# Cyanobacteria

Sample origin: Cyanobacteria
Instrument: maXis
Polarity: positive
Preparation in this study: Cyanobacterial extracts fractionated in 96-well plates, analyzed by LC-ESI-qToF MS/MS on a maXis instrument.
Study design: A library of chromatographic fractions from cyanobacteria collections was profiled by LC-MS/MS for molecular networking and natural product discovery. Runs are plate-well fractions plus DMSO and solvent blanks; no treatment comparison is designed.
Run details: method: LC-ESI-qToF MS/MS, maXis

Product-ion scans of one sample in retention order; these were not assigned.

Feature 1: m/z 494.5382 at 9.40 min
TALL [>30%]: 182.0536, 226.9511, 251.0964, 265.0805, 267.1422, 270.3167, 311.8564, 385.2322, 403.2112, 492.5482

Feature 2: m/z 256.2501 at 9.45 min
TALL [>30%]: 107.0826, 122.0573, 187.1504, 200.1098, 215.0003, 231.0510, 238.2612, 245.8910, 249.0501, 254.0692

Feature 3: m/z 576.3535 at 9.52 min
TALL [>30%]: 421.2434, 456.1834, 470.8330, 541.3633, 565.9025, 572.7103, 573.3249, 573.4324, 574.4059, 574.7078

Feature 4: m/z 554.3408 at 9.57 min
TALL [>30%]: 184.8894, 251.8125, 254.1455, 353.6858, 400.1473, 493.5490, 543.8648, 551.3530, 551.6263, 552.3905

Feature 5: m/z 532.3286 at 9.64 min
TALL [>30%]: 175.9533, 210.1115, 231.7448, 284.3021, 353.2447, 377.2233, 406.7880, 522.3625, 528.2607, 529.3681

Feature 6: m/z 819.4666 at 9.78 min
TALL [>30%]: 146.9832, 158.9629, 198.9709, 226.9494, 617.5471, 639.5360, 640.5291, 763.5144
MEDIUM [5-30%]: 618.5366, 759.4851

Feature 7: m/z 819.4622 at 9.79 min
TALL [>30%]: 146.9810, 198.9774, 226.9517, 362.9194, 481.2711, 617.5546, 639.5319, 640.5292, 763.5219
MEDIUM [5-30%]: 135.1188

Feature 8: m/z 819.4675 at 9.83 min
TALL [>30%]: 146.9816, 617.5488, 639.5234
MEDIUM [5-30%]: 226.9607, 265.2477, 518.3658, 537.2589, 640.5294, 763.5254, 817.5384

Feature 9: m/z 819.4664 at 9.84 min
TALL [>30%]: 135.1207, 146.9842, 198.9726, 243.2547, 327.3322, 617.5470, 618.5539, 639.5403, 640.5363, 763.5159

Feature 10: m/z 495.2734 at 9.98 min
TALL [>30%]: 127.1492, 220.9566, 226.9507, 270.3220, 288.9182, 318.7900, 362.9233, 482.3734, 492.5514, 493.5674

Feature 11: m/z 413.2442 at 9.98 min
TALL [>30%]: 109.1007, 301.1368, 410.4719, 411.4721
MEDIUM [5-30%]: 110.1024, 190.0177, 284.8188, 410.3237, 411.3103, 411.5001

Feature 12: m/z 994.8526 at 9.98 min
TALL [>30%]: 522.5969, 523.6002
MEDIUM [5-30%]: 226.9509, 457.6855, 518.3712, 524.6090, 566.8831, 790.4150, 801.2512, 823.5915

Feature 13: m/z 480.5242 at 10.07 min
TALL [>30%]: 184.8974, 226.2569, 229.2817, 253.0710, 413.2758, 441.3179, 443.2935, 460.5638, 466.8597, 477.7986

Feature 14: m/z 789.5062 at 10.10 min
TALL [>30%]: 184.0747, 226.9486, 279.0866, 596.8221, 617.3967, 618.3972, 631.5662, 729.5227, 786.5922, 787.5930

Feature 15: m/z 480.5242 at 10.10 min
TALL [>30%]: 140.9595, 225.0255, 242.2881, 249.2048, 254.2861, 268.3014, 275.0855, 414.2641, 428.7737, 476.3212

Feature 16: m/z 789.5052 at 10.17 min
TALL [>30%]: 184.0734, 207.1046, 279.0834, 280.0912, 297.0959, 618.3990, 677.4179, 729.5208, 786.5908, 787.5978

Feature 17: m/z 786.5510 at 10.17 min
TALL [>30%]: 184.0749, 207.0977, 279.0859, 297.0994, 505.2751, 617.4019, 677.4158, 729.5257, 730.5153
MEDIUM [5-30%]: 226.9515

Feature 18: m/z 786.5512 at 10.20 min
TALL [>30%]: 184.0747, 226.9550, 279.0837, 297.0979, 617.4026, 631.5695, 677.4193, 729.5258, 730.5367
MEDIUM [5-30%]: 189.0902

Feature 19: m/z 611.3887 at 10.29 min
TALL [>30%]: 200.9611, 219.1704, 273.1510, 361.1471, 362.9345, 441.2721, 472.9023, 577.8614, 607.4488, 609.4305

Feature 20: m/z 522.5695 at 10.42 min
TALL [>30%]: 184.8905, 252.8788, 270.3148, 271.3196, 320.8644, 388.8508, 456.8422, 490.1342, 520.5811
MEDIUM [5-30%]: 298.3174

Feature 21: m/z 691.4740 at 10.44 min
TALL [>30%]: 577.3680, 578.3683, 579.3854, 689.4897
MEDIUM [5-30%]: 250.8916, 252.8784, 263.1849, 337.8551, 544.1652, 597.5767

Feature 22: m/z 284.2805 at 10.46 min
TALL [>30%]: 139.8721, 185.0003, 192.8705, 203.0798, 217.8846, 238.8823, 249.1822, 261.8947, 265.2551, 282.2148

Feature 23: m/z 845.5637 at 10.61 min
TALL [>30%]: 226.9481, 233.0828, 251.0929, 279.0859, 297.0964, 785.5840
MEDIUM [5-30%]: 298.1049, 299.1022, 786.5895, 843.6091

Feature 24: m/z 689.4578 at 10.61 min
TALL [>30%]: 404.2547, 465.2463, 467.2548, 577.3665, 578.3737, 579.3790, 580.3845
MEDIUM [5-30%]: 447.2270, 579.5710, 687.5661

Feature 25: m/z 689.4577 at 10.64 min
TALL [>30%]: 465.2465, 577.3734, 579.3787
MEDIUM [5-30%]: 226.9541, 353.1228, 420.9174, 467.2584, 469.2581, 580.3997, 663.0202

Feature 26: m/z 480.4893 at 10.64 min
TALL [>30%]: 228.2303, 256.2638, 285.3328, 341.2908, 398.0835, 441.2911, 445.2863, 474.0776
MEDIUM [5-30%]: 116.1068, 253.8758

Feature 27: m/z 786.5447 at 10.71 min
TALL [>30%]: 233.0818, 279.0870, 617.4028, 729.5251
MEDIUM [5-30%]: 207.1008, 226.9499, 261.0767, 297.0976, 505.2753, 730.5344

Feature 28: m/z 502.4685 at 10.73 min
TALL [>30%]: 185.8927, 226.9554, 288.9150, 320.8620, 342.1710, 354.2407, 363.9218, 388.8622, 399.1693, 499.4531

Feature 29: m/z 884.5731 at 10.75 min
TALL [>30%]: 158.9655, 226.9497, 303.1845, 328.1581, 374.1581, 392.1717, 772.4982, 812.5562, 819.5178, 824.6034

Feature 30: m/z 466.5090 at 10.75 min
TALL [>30%]: 158.9668, 226.9493, 267.1518, 319.2986, 463.2763
MEDIUM [5-30%]: 107.9640, 285.9587, 353.0687, 464.3105

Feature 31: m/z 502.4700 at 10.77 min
TALL [>30%]: 226.9529, 320.8647, 456.8358, 500.5200
MEDIUM [5-30%]: 232.8702, 362.9253, 380.8384, 388.8528, 486.9175, 500.7830

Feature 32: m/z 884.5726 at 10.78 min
TALL [>30%]: 226.9521, 301.2113, 346.1591, 374.1632, 375.1674, 445.2717, 600.3577, 713.4694, 824.6030, 882.5680

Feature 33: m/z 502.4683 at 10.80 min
TALL [>30%]: 121.1007, 158.9646, 184.8893, 226.9602, 276.1594, 320.8647, 362.9299, 479.3144, 499.5188, 500.5109

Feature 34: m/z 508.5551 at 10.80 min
TALL [>30%]: 107.9723, 158.8674, 226.9570, 238.2585, 256.3003, 258.2904, 355.9580, 363.7961, 389.8515, 506.4911

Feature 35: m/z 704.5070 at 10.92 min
TALL [>30%]: 226.9506, 362.9263, 430.9140, 462.2914
MEDIUM [5-30%]: 158.9633, 322.1683, 498.9008, 566.8900, 592.4106, 700.5408

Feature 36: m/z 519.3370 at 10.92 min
TALL [>30%]: 216.9281, 270.3134, 271.3286, 275.0953, 305.8367, 356.0667, 516.3643, 516.5059, 517.3744, 517.5220

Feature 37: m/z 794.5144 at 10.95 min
TALL [>30%]: 279.0887, 280.0881, 790.5550, 791.5530
MEDIUM [5-30%]: 184.0758, 233.0801, 281.0980, 298.1004, 497.3121, 792.5548

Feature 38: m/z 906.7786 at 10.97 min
TALL [>30%]: 226.9528, 634.8718
MEDIUM [5-30%]: 158.9642, 162.9516, 362.9226, 375.2915, 419.0034, 770.8466, 787.5671, 904.5674

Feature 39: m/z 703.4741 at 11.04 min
TALL [>30%]: 226.9496, 430.9173, 479.2611, 591.3866, 592.3924
MEDIUM [5-30%]: 158.9635, 362.9237, 461.2545, 480.2713, 593.3936

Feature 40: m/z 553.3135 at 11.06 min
TALL [>30%]: 497.2791, 498.2808
MEDIUM [5-30%]: 256.9967, 441.2133, 464.5139, 499.2882, 550.6190, 551.6226
SHORT [<5%]: 392.3352, 509.4249

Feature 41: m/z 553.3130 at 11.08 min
TALL [>30%]: 497.2796
MEDIUM [5-30%]: 254.2883, 352.8997, 441.2154, 498.2839, 499.2878, 550.6252
SHORT [<5%]: 226.9547, 405.9289, 442.2246

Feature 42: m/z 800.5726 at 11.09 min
TALL [>30%]: 184.0744, 226.9520, 798.5844
MEDIUM [5-30%]: 158.9641, 185.0779, 252.8769, 430.9203, 456.8362, 660.8134, 686.4673

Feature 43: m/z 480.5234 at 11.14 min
TALL [>30%]: 125.1287, 139.1530, 188.1132, 224.1488, 254.2824, 272.9903, 284.2988, 331.2044, 445.2956, 478.3958

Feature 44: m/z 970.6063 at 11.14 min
TALL [>30%]: 158.9649, 226.9509, 351.1084, 400.1783, 703.5142, 838.8248, 910.6246, 913.6754, 914.6735, 968.7011

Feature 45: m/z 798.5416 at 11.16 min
TALL [>30%]: 184.0729, 686.4660
MEDIUM [5-30%]: 158.9654, 185.0766, 226.9534, 320.8668, 372.2536, 617.5559, 640.5362, 687.4643

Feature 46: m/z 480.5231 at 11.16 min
TALL [>30%]: 203.1484, 226.2635, 238.2619, 289.0740, 350.8662, 415.1888, 431.3663, 445.7831, 477.2737, 478.3004

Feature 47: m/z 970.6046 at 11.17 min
TALL [>30%]: 146.1170, 226.9528, 333.0980, 351.1119, 362.9255, 634.8665, 703.5088, 861.5652, 910.6454, 913.6749

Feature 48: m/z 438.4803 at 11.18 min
TALL [>30%]: 149.0205, 185.8947, 214.2562, 242.2835, 309.8558, 322.8574, 326.1523, 355.2445, 371.1538, 424.1781

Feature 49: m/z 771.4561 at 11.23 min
TALL [>30%]: 703.5141, 704.5170
MEDIUM [5-30%]: 158.9630, 226.9513, 362.9278, 430.9102, 498.9034, 566.8770, 591.3919, 705.5194

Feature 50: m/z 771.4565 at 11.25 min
TALL [>30%]: 226.9523, 703.5145, 704.5118
MEDIUM [5-30%]: 362.9298, 430.9171, 498.9055, 566.8897, 591.3861, 592.3798, 705.5158

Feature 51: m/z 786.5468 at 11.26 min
TALL [>30%]: 205.0858, 226.9516, 233.0827, 279.0863, 280.0946, 297.0996, 617.4088, 677.4257, 729.5209, 730.5298

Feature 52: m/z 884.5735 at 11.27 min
TALL [>30%]: 226.9536, 282.1479, 328.1524, 362.9254, 374.1613, 712.4608, 763.5159, 772.4841, 824.5947, 881.5865

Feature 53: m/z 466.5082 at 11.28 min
TALL [>30%]: 95.0606, 158.9641, 207.9591, 226.9624, 245.1025, 252.8656, 300.3760, 357.1569, 365.2059, 464.5141

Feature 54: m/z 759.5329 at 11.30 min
TALL [>30%]: 535.3231, 647.4451, 648.4503
MEDIUM [5-30%]: 226.9522, 388.8538, 498.9038, 536.3240, 647.4977, 649.4708, 691.5078

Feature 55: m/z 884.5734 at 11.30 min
TALL [>30%]: 158.9630, 226.9507, 328.1548, 346.1667, 356.1584, 600.3602, 712.4741, 772.4899, 824.5961, 825.5778

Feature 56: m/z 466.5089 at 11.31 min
TALL [>30%]: 226.9471, 242.2750, 265.9591, 301.0937, 397.0203, 407.9606, 464.2362, 464.3006, 464.5182, 465.0084

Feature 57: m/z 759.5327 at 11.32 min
TALL [>30%]: 226.9497, 647.4486
MEDIUM [5-30%]: 253.0761, 423.1998, 489.8865, 517.3093, 535.3264, 624.8583, 648.4528, 757.5762

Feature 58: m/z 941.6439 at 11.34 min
TALL [>30%]: 158.9685, 226.9529, 430.9145, 498.9104, 634.8780, 702.8735, 703.5073, 704.5107, 770.8323, 939.6173

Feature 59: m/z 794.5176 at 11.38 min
TALL [>30%]: 686.4578, 687.4683, 790.5463, 791.5619
MEDIUM [5-30%]: 226.9516, 456.8340, 574.3372, 617.5471, 728.8015, 792.5601

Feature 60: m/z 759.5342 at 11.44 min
TALL [>30%]: 535.3248, 647.4492, 648.4557
MEDIUM [5-30%]: 423.1969, 517.3170, 536.3257, 537.3312, 649.4615
SHORT [<5%]: 405.1896, 424.2048

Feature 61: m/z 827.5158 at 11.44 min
TALL [>30%]: 719.4739, 759.5750, 760.5837, 761.5741
MEDIUM [5-30%]: 146.1167, 226.9557, 608.3412, 647.4451, 648.4557, 825.5516

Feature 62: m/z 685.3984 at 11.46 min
TALL [>30%]: 158.9629, 214.1635, 226.9514, 362.9247, 401.9882, 414.9440, 467.9263, 504.4808, 566.8923, 628.4244

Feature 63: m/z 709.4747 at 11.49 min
TALL [>30%]: 495.2631, 551.3273, 663.4536, 664.4559
MEDIUM [5-30%]: 439.1990, 496.2720, 552.3282, 607.3880, 665.4611, 705.5150

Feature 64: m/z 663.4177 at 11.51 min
TALL [>30%]: 439.2039, 440.2042, 495.2654, 496.2668
MEDIUM [5-30%]: 158.9695, 327.0820, 374.6536, 383.1404, 551.3260, 607.3938

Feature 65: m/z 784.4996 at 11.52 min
TALL [>30%]: 122.0981, 685.4401
MEDIUM [5-30%]: 123.0920, 124.0873, 125.0887, 158.9655, 495.2666, 663.4507, 677.4282, 686.4344

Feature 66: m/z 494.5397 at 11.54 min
TALL [>30%]: 226.9500, 268.8040, 274.8186, 278.9317, 333.2651, 375.2124, 381.6743, 442.0510, 457.3969
MEDIUM [5-30%]: 114.9285

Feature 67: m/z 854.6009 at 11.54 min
TALL [>30%]: 189.1458, 193.1641, 216.9196, 226.9511, 343.1031, 630.3936, 672.4385, 685.4439, 742.5168, 851.5654

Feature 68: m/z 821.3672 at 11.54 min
TALL [>30%]: 685.4362, 686.4396
MEDIUM [5-30%]: 146.9828, 157.0990, 161.1083, 226.9531, 265.2461, 687.4399, 759.5815, 818.6522

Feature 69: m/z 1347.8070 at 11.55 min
TALL [>30%]: 685.4370, 686.4383
MEDIUM [5-30%]: 226.9489, 687.4420
SHORT [<5%]: 320.2813, 427.7981, 430.9066, 450.4893, 533.8428, 615.5659

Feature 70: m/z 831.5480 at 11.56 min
TALL [>30%]: 226.9475, 362.9251, 430.9200, 607.3538, 685.4283, 686.4436, 719.4675, 720.4808, 759.5672, 760.5868

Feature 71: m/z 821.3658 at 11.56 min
TALL [>30%]: 685.4365, 686.4357
MEDIUM [5-30%]: 146.9873, 157.0846, 158.9614, 161.1072, 567.3610, 687.4415, 818.6544, 819.6353

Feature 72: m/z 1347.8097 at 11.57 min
TALL [>30%]: 685.4357, 686.4378
MEDIUM [5-30%]: 226.9569, 687.4423, 688.4573
SHORT [<5%]: 444.0239, 566.8828, 664.4418, 907.8099, 1315.7415

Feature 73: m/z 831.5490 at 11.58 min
TALL [>30%]: 226.9520, 589.3374, 685.4291, 686.4520, 701.4509, 702.4753, 719.4670, 720.4852, 759.5696, 760.5694

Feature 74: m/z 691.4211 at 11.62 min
TALL [>30%]: 687.4444, 688.4448
MEDIUM [5-30%]: 216.9282, 226.9551, 420.8870, 495.2661, 608.4205, 689.4506
SHORT [<5%]: 251.1655, 552.3334

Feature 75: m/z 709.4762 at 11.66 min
TALL [>30%]: 495.2659, 496.2678, 551.3295, 663.4537, 664.4528
MEDIUM [5-30%]: 439.2013, 552.3289, 607.3936, 608.3918, 665.4507

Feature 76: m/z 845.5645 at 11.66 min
TALL [>30%]: 226.9508, 233.0842, 235.0957, 279.0890, 297.0989, 409.2229, 410.2193, 673.4637, 785.5894, 786.6057

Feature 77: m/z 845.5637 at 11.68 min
TALL [>30%]: 226.9490, 233.0738, 279.0872, 297.0981, 430.9255, 733.4873, 786.5891, 843.6382
MEDIUM [5-30%]: 217.0837, 785.5946

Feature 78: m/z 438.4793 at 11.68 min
TALL [>30%]: 177.0903, 202.2245, 214.2495, 242.2816, 272.1753, 304.1408, 355.0726, 371.1675, 415.1682, 421.2448

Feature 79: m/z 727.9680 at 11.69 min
TALL [>30%]: 685.4359, 686.4395
MEDIUM [5-30%]: 687.4394
SHORT [<5%]: 688.4432

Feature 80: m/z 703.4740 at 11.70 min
TALL [>30%]: 226.9512, 430.9147, 495.2679, 591.3881, 663.4547
MEDIUM [5-30%]: 158.9640, 479.2600, 566.8958, 592.3884, 701.4136

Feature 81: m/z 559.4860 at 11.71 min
TALL [>30%]: 146.1169, 171.8118, 226.9567, 376.4619, 379.1738, 491.2748, 516.4157, 525.3322, 544.8333, 556.3497

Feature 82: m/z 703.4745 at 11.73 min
TALL [>30%]: 158.9640, 226.9530, 362.9265, 430.9167, 479.2632, 498.8962, 591.3901, 592.3926, 663.4515, 701.4109

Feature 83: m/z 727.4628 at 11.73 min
TALL [>30%]: 685.4366, 686.4396
MEDIUM [5-30%]: 687.4424

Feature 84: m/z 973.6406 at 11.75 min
TALL [>30%]: 226.9502, 351.1090, 362.9321, 430.9144, 913.6808, 971.6910
MEDIUM [5-30%]: 333.0928, 407.1753, 770.8505, 838.8508

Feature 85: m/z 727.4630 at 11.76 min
TALL [>30%]: 685.4360, 686.4395
MEDIUM [5-30%]: 687.4431
SHORT [<5%]: 688.4479

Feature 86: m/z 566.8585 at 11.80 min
TALL [>30%]: 158.9663, 226.9538, 362.9299, 430.9146
MEDIUM [5-30%]: 227.9562, 294.9359, 363.9251, 498.9014, 520.5840, 564.6091

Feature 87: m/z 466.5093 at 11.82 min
TALL [>30%]: 129.9929, 198.2227, 214.2660, 226.9555, 243.2894, 357.8796, 364.9246, 380.4153, 463.3055

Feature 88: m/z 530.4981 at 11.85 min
TALL [>30%]: 142.1552, 158.9639, 226.9482, 256.9613, 360.9240, 528.3926, 528.5396
MEDIUM [5-30%]: 256.3076, 397.0439, 528.8228

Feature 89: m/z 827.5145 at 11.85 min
TALL [>30%]: 226.9546, 759.5695, 760.5760
MEDIUM [5-30%]: 296.1273, 362.9308, 589.3961, 761.5723, 823.5363, 825.5433, 825.5988

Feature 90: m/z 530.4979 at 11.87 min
TALL [>30%]: 226.9529
MEDIUM [5-30%]: 109.9586, 158.9657, 231.1396, 362.9310, 446.1869, 455.2630, 463.1960, 468.9363, 528.5509

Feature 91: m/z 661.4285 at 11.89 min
TALL [>30%]: 225.0778, 226.9592, 362.9263, 473.2264, 489.3108, 495.2642, 549.3343, 601.4539, 658.5347, 659.4798

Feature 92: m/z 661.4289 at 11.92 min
TALL [>30%]: 225.0740, 226.9525, 362.9292, 439.2043, 489.3159, 495.2612, 607.3966, 658.5921, 659.4969
MEDIUM [5-30%]: 601.4315

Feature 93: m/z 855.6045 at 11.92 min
TALL [>30%]: 226.9507, 357.0593, 362.9309, 391.2913, 430.9048, 612.4142, 741.9370, 742.5250, 853.5779, 853.6758

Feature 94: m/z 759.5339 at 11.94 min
TALL [>30%]: 647.4487, 648.4479
MEDIUM [5-30%]: 226.9497, 405.1789, 518.3176, 535.3257, 632.4782, 756.5258, 757.0217, 757.5464

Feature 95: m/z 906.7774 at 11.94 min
TALL [>30%]: 226.9520, 903.6119, 904.6191
MEDIUM [5-30%]: 321.0954, 339.1118, 362.9265, 430.9121, 634.8814, 702.8549, 845.6143

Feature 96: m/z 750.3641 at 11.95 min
TALL [>30%]: 709.3809, 710.3873, 711.3792
MEDIUM [5-30%]: 181.0536, 226.9560, 251.0965, 685.4326, 686.4332, 712.3893, 747.8574

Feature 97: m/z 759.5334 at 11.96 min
TALL [>30%]: 226.9519, 535.3232, 647.4493, 648.4519, 756.5358
MEDIUM [5-30%]: 423.1913, 536.3210, 649.4637, 663.4478, 757.5507

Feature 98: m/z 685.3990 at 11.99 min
TALL [>30%]: 226.9525, 362.9266, 394.3014, 411.1192, 430.9189, 472.1828, 683.5654, 683.6287
MEDIUM [5-30%]: 306.8928, 434.2856

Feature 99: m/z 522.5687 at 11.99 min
TALL [>30%]: 226.9677, 268.3051, 270.3155, 372.0080, 520.5754
MEDIUM [5-30%]: 326.3293, 330.8462, 391.1579, 449.8856, 456.8397

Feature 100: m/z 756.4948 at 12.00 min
TALL [>30%]: 535.3196, 647.4477, 648.4496, 711.3817, 712.3868, 713.3870
MEDIUM [5-30%]: 226.9559, 685.4359, 696.3480, 714.3881

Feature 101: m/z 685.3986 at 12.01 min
TALL [>30%]: 226.9539, 228.8910, 447.9126, 556.3931, 566.8870, 570.5238, 575.4465, 682.6683, 683.4379, 683.6113

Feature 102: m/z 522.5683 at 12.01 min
TALL [>30%]: 270.3153, 271.3199, 317.9140, 320.8716, 519.3295, 520.5016, 520.5803
MEDIUM [5-30%]: 252.9707, 300.1974, 512.6656

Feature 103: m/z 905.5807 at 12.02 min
TALL [>30%]: 226.9512, 362.9318, 634.8759, 702.8654, 903.6127
MEDIUM [5-30%]: 294.9445, 321.0998, 430.9070, 498.9048, 575.2719

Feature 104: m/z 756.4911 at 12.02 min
TALL [>30%]: 711.3785, 712.3862, 713.3868
MEDIUM [5-30%]: 226.9510, 647.4451, 648.4514, 685.4389, 714.3839, 752.4028, 753.4182

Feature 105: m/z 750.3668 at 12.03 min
TALL [>30%]: 709.3826, 710.3849, 711.3819
MEDIUM [5-30%]: 693.3521, 712.3859
SHORT [<5%]: 695.3484, 713.3893

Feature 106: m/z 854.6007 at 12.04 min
TALL [>30%]: 226.9520, 228.9633, 242.9207, 348.1543, 362.9171, 657.5559, 719.8387, 742.5230, 743.5253, 850.5818

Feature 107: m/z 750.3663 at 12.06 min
TALL [>30%]: 709.3817, 710.3854, 711.3813
MEDIUM [5-30%]: 712.3831
SHORT [<5%]: 693.3519, 694.3574, 695.3492, 713.3859

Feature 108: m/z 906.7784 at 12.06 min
TALL [>30%]: 226.9516, 362.9267, 498.9096, 903.6207
MEDIUM [5-30%]: 158.9628, 293.1047, 566.8949, 634.8743, 702.8655, 904.6304

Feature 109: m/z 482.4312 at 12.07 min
TALL [>30%]: 370.3310, 480.5492
MEDIUM [5-30%]: 146.0778, 214.2254, 225.2170, 226.9797, 268.3051, 279.1180, 324.3309, 371.3326

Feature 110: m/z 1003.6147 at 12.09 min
TALL [>30%]: 226.9514, 331.1166, 359.1218, 377.1236, 395.1337, 430.9158, 451.1986, 944.6481, 1000.7127, 1001.7158

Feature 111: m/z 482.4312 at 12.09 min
TALL [>30%]: 370.3338, 371.3429, 480.5519
MEDIUM [5-30%]: 98.1002, 146.0787, 221.2206, 280.3110, 282.3203, 324.3457, 479.5463

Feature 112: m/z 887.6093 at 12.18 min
TALL [>30%]: 663.4086, 775.5307, 776.5344, 777.5219, 885.6432
MEDIUM [5-30%]: 158.9749, 226.9514, 533.2754, 763.5248, 773.5114

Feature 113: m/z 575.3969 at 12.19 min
TALL [>30%]: 158.9688, 233.1156, 439.1459, 440.9621, 445.4411, 530.9661, 541.3026, 572.5496, 573.3930, 573.4910

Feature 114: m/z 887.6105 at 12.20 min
TALL [>30%]: 226.9509, 362.9342, 430.9119, 634.8707, 664.4276, 775.5270, 776.5313, 884.7171, 885.6378
MEDIUM [5-30%]: 663.4135

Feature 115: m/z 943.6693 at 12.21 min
TALL [>30%]: 226.9509, 362.9262, 430.9161, 566.8854, 831.6009, 838.8256, 940.6709, 941.6116, 941.6775, 941.7203

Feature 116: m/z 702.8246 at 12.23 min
TALL [>30%]: 158.9648, 226.9516, 362.9266, 430.9152
MEDIUM [5-30%]: 294.9362, 361.1438, 498.9081, 566.8896, 591.3931, 699.4938

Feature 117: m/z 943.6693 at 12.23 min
TALL [>30%]: 158.9610, 226.9528, 374.1950, 430.9184, 831.5918, 832.5200, 832.6168, 881.6635, 941.6131, 941.6824

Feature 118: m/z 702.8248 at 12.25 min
TALL [>30%]: 226.9507, 430.9153, 566.8882
MEDIUM [5-30%]: 158.9656, 362.9250, 498.9007, 499.9141, 568.8730, 692.5897, 699.4819
